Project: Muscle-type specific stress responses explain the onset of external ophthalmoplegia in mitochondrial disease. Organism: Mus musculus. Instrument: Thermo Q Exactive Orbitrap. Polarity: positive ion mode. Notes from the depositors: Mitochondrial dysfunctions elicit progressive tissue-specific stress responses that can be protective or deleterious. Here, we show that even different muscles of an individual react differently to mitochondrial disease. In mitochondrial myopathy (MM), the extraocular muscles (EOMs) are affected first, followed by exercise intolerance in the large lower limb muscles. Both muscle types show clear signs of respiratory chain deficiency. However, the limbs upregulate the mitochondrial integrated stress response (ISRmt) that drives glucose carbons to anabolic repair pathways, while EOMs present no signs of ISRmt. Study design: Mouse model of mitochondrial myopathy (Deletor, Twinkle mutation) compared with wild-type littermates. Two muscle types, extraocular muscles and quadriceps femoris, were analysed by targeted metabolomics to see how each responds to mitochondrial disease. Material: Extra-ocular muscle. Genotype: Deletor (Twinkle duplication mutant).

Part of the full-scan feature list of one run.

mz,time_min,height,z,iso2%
115.070,5.83,6.5e6,-,-
114.066,5.87,1.4e8,1,-
218.139,5.87,2.7e7,1,-
227.125,5.87,2.1e7,1,1
74.096,5.89,5.1e6,-,-
83.060,5.89,3.4e6,-,-
166.086,5.93,2.7e7,-,-
120.081,5.93,3.1e6,-,-
229.155,6.02,6.0e7,1,1
158.118,6.02,8.0e6,1,-
120.081,6.08,1.5e7,1,1
166.086,6.10,1.1e8,1,-
137.081,6.10,1.7e7,-,-
104.071,6.10,3.4e6,-,-
83.060,6.14,3.0e6,-,-
446.219,6.22,3.0e6,1,5
104.071,6.34,4.5e6,1,-
154.107,6.36,4.9e6,1,1
171.113,6.36,3.0e6,-,-
137.081,6.38,3.0e7,1,1
119.070,6.38,5.3e6,1,-
239.106,6.39,6.8e6,-,-
83.060,6.39,3.1e6,-,-
138.049,6.45,4.7e6,-,-
83.060,6.49,2.8e6,-,-
74.096,6.51,4.7e6,-,-
138.049,6.57,1.1e7,1,-
61.040,6.61,4.9e6,-,-
138.043,6.61,3.3e6,-,-
137.046,6.63,2.3e8,-,-
130.050,6.63,2.5e6,1,-
240.109,6.63,2.1e6,1,-
144.102,6.65,7.2e6,-,-
273.084,6.65,6.3e6,1,-
74.096,6.65,4.5e6,-,-
61.040,6.67,2.1e7,-,-
202.217,6.69,4.0e6,-,-
276.101,6.69,2.8e6,1,6
175.002,6.69,2.2e6,1,7
61.040,6.71,4.3e7,-,-
